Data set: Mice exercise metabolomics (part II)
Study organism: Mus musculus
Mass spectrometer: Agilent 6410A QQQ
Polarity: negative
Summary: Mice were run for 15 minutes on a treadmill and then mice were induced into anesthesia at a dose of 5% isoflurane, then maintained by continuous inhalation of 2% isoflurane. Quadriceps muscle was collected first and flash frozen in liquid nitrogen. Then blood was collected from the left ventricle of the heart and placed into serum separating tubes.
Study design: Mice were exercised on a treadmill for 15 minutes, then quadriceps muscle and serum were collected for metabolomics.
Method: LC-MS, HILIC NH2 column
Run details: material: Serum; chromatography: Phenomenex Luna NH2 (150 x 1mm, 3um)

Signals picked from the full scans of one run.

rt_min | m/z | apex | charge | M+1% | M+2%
7.11 | 199.177 | 3.0e3 | - | - | -
7.19 | 155.076 | 2.5e3 | - | - | -
7.31 | 269.254 | 2.8e3 | 1 | 25 | -
7.34 | 247.064 | 3.9e3 | 1 | 19 | -
7.34 | 141.022 | 2.6e3 | - | - | -
7.37 | 241.224 | 4.3e3 | - | - | -
7.41 | 194.913 | 2.8e3 | - | - | -
7.41 | 253.028 | 2.7e3 | - | - | -
7.44 | 227.209 | 5.2e3 | - | - | -
7.67 | 181.019 | 2.8e3 | - | - | -
7.69 | 247.067 | 3.9e3 | - | - | -
7.79 | 115.083 | 3.4e3 | - | - | -
7.84 | 194.941 | 4.0e3 | - | - | -
7.86 | 141.022 | 2.6e3 | - | - | -
7.89 | 253.225 | 3.5e3 | 1 | 22 | -
7.97 | 271.104 | 2.8e3 | - | - | -
8.04 | 194.944 | 4.3e3 | - | - | -
8.04 | 181.017 | 2.8e3 | - | - | -
8.07 | 233.054 | 6.1e3 | - | - | -
8.31 | 247.066 | 4.1e3 | - | - | -
8.39 | 194.939 | 3.8e3 | - | - | -
8.47 | 269.254 | 2.6e3 | - | - | -
8.52 | 199.177 | 3.0e3 | - | - | -
8.69 | 177.049 | 3.6e3 | - | - | -
8.74 | 171.146 | 7.6e3 | - | - | -
8.79 | 253.030 | 2.8e3 | - | - | -
8.86 | 157.130 | 8.9e3 | - | - | -
8.86 | 253.225 | 3.3e3 | - | - | -
8.86 | 181.019 | 3.0e3 | - | - | -
8.96 | 215.101 | 2.6e3 | - | - | -
8.96 | 269.253 | 2.5e3 | - | - | -
9.01 | 129.098 | 4.6e3 | - | - | -
9.01 | 110.983 | 2.5e3 | - | - | -
9.02 | 247.067 | 3.1e3 | - | - | -
9.11 | 271.104 | 2.8e3 | - | - | -
9.24 | 275.119 | 2.7e3 | - | - | -
9.26 | 247.064 | 2.9e3 | - | - | -
9.27 | 194.913 | 4.0e3 | - | - | -
9.39 | 194.944 | 4.0e3 | - | - | -
9.51 | 194.937 | 4.1e3 | - | - | -
9.51 | 208.942 | 2.8e3 | - | - | -
9.56 | 173.048 | 3.0e3 | - | - | -
9.59 | 195.039 | 3.3e3 | - | - | -
9.62 | 194.945 | 4.4e3 | - | - | -
9.74 | 281.256 | 3.6e3 | - | - | -
9.76 | 194.937 | 4.3e3 | - | - | -
9.77 | 173.084 | 2.7e3 | - | - | -
9.91 | 194.944 | 4.2e3 | - | - | -
9.91 | 174.066 | 2.5e3 | - | - | -
9.92 | 253.031 | 2.6e3 | - | - | -
9.96 | 129.062 | 3.0e3 | - | - | -
10.22 | 194.914 | 3.2e3 | - | - | -
10.24 | 247.067 | 3.2e3 | - | - | -
10.26 | 194.946 | 4.7e3 | - | - | -
10.36 | 285.108 | 5.0e3 | - | - | -
10.37 | 208.076 | 4.3e3 | - | - | -
10.42 | 194.945 | 5.0e3 | - | - | -
10.44 | 129.062 | 2.6e3 | - | - | -
10.47 | 248.980 | 8.3e3 | - | - | -
10.66 | 233.054 | 4.5e3 | - | - | -
10.67 | 173.048 | 2.8e3 | - | - | -
10.74 | 281.255 | 2.6e3 | - | - | -
10.82 | 61.994 | 4.3e3 | - | - | -
10.86 | 177.048 | 2.6e3 | - | - | -
10.87 | 177.046 | 2.5e3 | - | - | -
10.91 | 247.063 | 3.1e3 | - | - | -
11.01 | 967.002 | 4.8e3 | - | - | -
11.27 | 194.911 | 6.1e3 | - | - | -
11.29 | 188.947 | 2.9e3 | - | - | -
11.36 | 98.958 | 2.6e3 | - | - | -
11.44 | 116.969 | 6.4e3 | - | - | -
11.44 | 128.042 | 5.3e3 | - | - | -
11.49 | 966.001 | 1.7e4 | - | - | -
11.51 | 122.974 | 3.8e3 | - | - | -
11.56 | 141.023 | 5.3e3 | - | - | -
11.62 | 176.989 | 3.8e3 | - | - | -
11.69 | 134.980 | 2.9e3 | - | - | -
11.74 | 177.046 | 2.7e3 | - | - | -
11.76 | 155.954 | 3.2e3 | - | - | -
11.81 | 247.063 | 2.9e3 | 1 | 19 | -
11.82 | 156.956 | 3.7e3 | - | - | -
11.94 | 143.114 | 3.6e3 | - | - | -
11.94 | 173.050 | 2.8e3 | - | - | -
12.07 | 194.941 | 6.6e3 | - | - | -
12.24 | 285.107 | 4.7e3 | - | - | -
12.36 | 176.989 | 2.7e3 | - | - | -
12.37 | 233.053 | 3.2e3 | - | - | -
12.39 | 247.062 | 2.5e3 | - | - | -
12.77 | 173.046 | 2.8e3 | - | - | -
12.79 | 194.913 | 9.4e3 | - | - | -
12.82 | 193.061 | 3.0e3 | - | - | -
13.09 | 194.942 | 5.2e3 | - | - | -
13.09 | 208.076 | 3.9e3 | - | - | -
13.31 | 234.931 | 2.5e3 | - | - | -
13.64 | 286.919 | 3.1e3 | - | - | -
13.82 | 173.045 | 2.6e3 | - | - | -
13.92 | 286.920 | 3.6e3 | 1 | 15 | -
14.16 | 128.042 | 3.5e3 | - | - | -
14.21 | 313.938 | 3.1e3 | - | - | -
14.62 | 255.240 | 8.4e3 | - | - | -
14.62 | 193.061 | 2.5e3 | - | - | -
14.64 | 187.104 | 2.7e3 | - | - | -
14.74 | 173.084 | 2.7e3 | - | - | -
14.76 | 191.027 | 1.2e4 | - | - | -
14.79 | 233.931 | 3.1e3 | - | - | -
14.82 | 283.271 | 4.4e3 | - | - | -
14.84 | 195.915 | 4.6e3 | - | - | -
14.84 | 313.938 | 3.0e3 | - | - | -
14.87 | 116.935 | 4.3e3 | - | - | -
14.92 | 194.915 | 2.3e4 | - | - | -
14.92 | 176.904 | 3.8e3 | - | - | -
14.94 | 272.890 | 7.1e3 | 1 | 28 | -
14.99 | 196.913 | 2.6e3 | - | - | -
15.04 | 138.979 | 3.4e3 | - | - | -
15.06 | 156.956 | 3.2e3 | - | - | -
15.24 | 258.930 | 3.6e3 | - | - | -
15.32 | 285.211 | 3.1e3 | - | - | -
15.34 | 307.148 | 3.4e3 | - | - | -
15.39 | 265.154 | 2.8e3 | - | - | -
15.41 | 208.942 | 3.5e3 | - | - | -
15.44 | 263.120 | 4.9e3 | - | - | -
15.47 | 288.955 | 3.4e3 | - | - | -
15.49 | 243.161 | 3.9e3 | - | - | -
15.51 | 285.107 | 4.1e3 | - | - | -
15.56 | 205.078 | 5.1e3 | - | - | -
15.56 | 215.133 | 3.1e3 | - | - | -
15.57 | 201.118 | 5.2e3 | - | - | -
15.61 | 159.073 | 4.0e3 | 1 | 17 | -
15.61 | 161.052 | 4.0e3 | - | - | -
15.62 | 187.104 | 7.5e3 | - | - | -
15.64 | 173.086 | 7.8e3 | - | - | -
15.64 | 145.058 | 4.2e3 | - | - | -
15.67 | 131.041 | 3.4e3 | - | - | -
15.69 | 285.056 | 2.5e3 | - | - | -
15.72 | 177.047 | 3.0e3 | - | - | -
15.76 | 165.028 | 1.1e4 | - | - | -
15.76 | 133.019 | 3.6e3 | - | - | -
15.76 | 193.062 | 2.6e3 | - | - | -
15.77 | 121.036 | 8.5e3 | 1 | 9 | -
15.79 | 147.037 | 5.7e3 | - | - | -
15.81 | 194.941 | 5.8e3 | - | - | -
15.87 | 138.978 | 1.2e4 | - | - | -
15.97 | 129.027 | 7.7e3 | - | - | -
16.01 | 171.074 | 2.8e3 | - | - | -
16.11 | 288.957 | 9.2e3 | 1 | 17 | 14
16.11 | 340.938 | 3.4e3 | 1 | 19 | 16
16.11 | 198.963 | 3.1e3 | - | - | -
16.11 | 287.960 | 2.7e3 | - | - | -
16.12 | 88.996 | 3.7e3 | - | - | -
16.14 | 366.934 | 3.1e3 | 1 | 18 | -
16.22 | 208.941 | 3.4e3 | - | - | -
16.41 | 121.037 | 3.3e4 | 1 | 8 | -
16.42 | 165.027 | 4.0e4 | 1 | 9 | -
16.54 | 288.942 | 2.6e3 | - | - | -
16.69 | 194.943 | 6.4e3 | - | - | -
16.72 | 233.054 | 2.8e3 | - | - | -
16.89 | 157.131 | 3.0e3 | - | - | -
16.89 | 181.021 | 2.8e3 | - | - | -
16.92 | 258.929 | 5.1e3 | - | - | -
16.94 | 195.041 | 3.1e3 | - | - | -
17.02 | 285.056 | 2.9e3 | - | - | -
17.09 | 155.954 | 5.1e3 | - | - | -
17.11 | 233.066 | 2.5e3 | - | - | -
17.16 | 272.891 | 1.3e4 | - | - | -
17.17 | 194.915 | 5.0e4 | - | - | -
17.17 | 116.935 | 7.1e3 | 1 | 15 | -
17.19 | 192.919 | 2.7e3 | - | - | -
17.21 | 196.914 | 5.1e3 | - | - | -
17.21 | 274.889 | 4.1e3 | - | - | -
17.21 | 350.867 | 3.5e3 | 1 | 30 | -
17.21 | 195.038 | 3.0e3 | - | - | -
17.21 | 217.083 | 2.7e3 | - | - | -
17.26 | 189.048 | 9.6e3 | 1 | 10 | -
17.29 | 165.029 | 5.7e3 | - | - | -
17.29 | 283.274 | 2.6e3 | - | - | -
17.31 | 233.056 | 2.7e3 | - | - | -
17.36 | 248.982 | 5.0e3 | - | - | -
17.36 | 253.031 | 2.7e3 | - | - | -
17.41 | 116.968 | 4.9e3 | 1 | 9 | -
17.46 | 203.066 | 4.3e3 | - | - | -
17.46 | 285.107 | 3.6e3 | - | - | -
17.46 | 283.272 | 3.0e3 | 1 | 28 | -
17.47 | 210.938 | 2.9e3 | - | - | -
17.51 | 194.914 | 1.2e4 | 1 | 19 | -
17.51 | 433.302 | 5.3e3 | - | - | -
17.54 | 285.056 | 3.2e3 | - | - | -
17.56 | 193.062 | 2.6e3 | - | - | -
17.61 | 294.897 | 2.8e3 | - | - | -
17.67 | 295.003 | 2.6e3 | - | - | -
17.69 | 191.028 | 4.9e4 | 1 | 8 | -
17.69 | 111.016 | 3.3e3 | - | - | -
17.71 | 229.115 | 4.2e3 | - | - | -
17.76 | 197.003 | 2.8e3 | - | - | -
17.81 | 117.024 | 2.5e3 | - | - | -
17.87 | 288.917 | 2.7e3 | - | - | -
17.96 | 196.990 | 4.8e3 | - | - | -
18.11 | 193.062 | 2.6e3 | - | - | -
18.16 | 449.296 | 3.4e3 | - | - | -
18.24 | 451.312 | 3.0e3 | - | - | -
18.32 | 288.919 | 3.2e3 | - | - | -
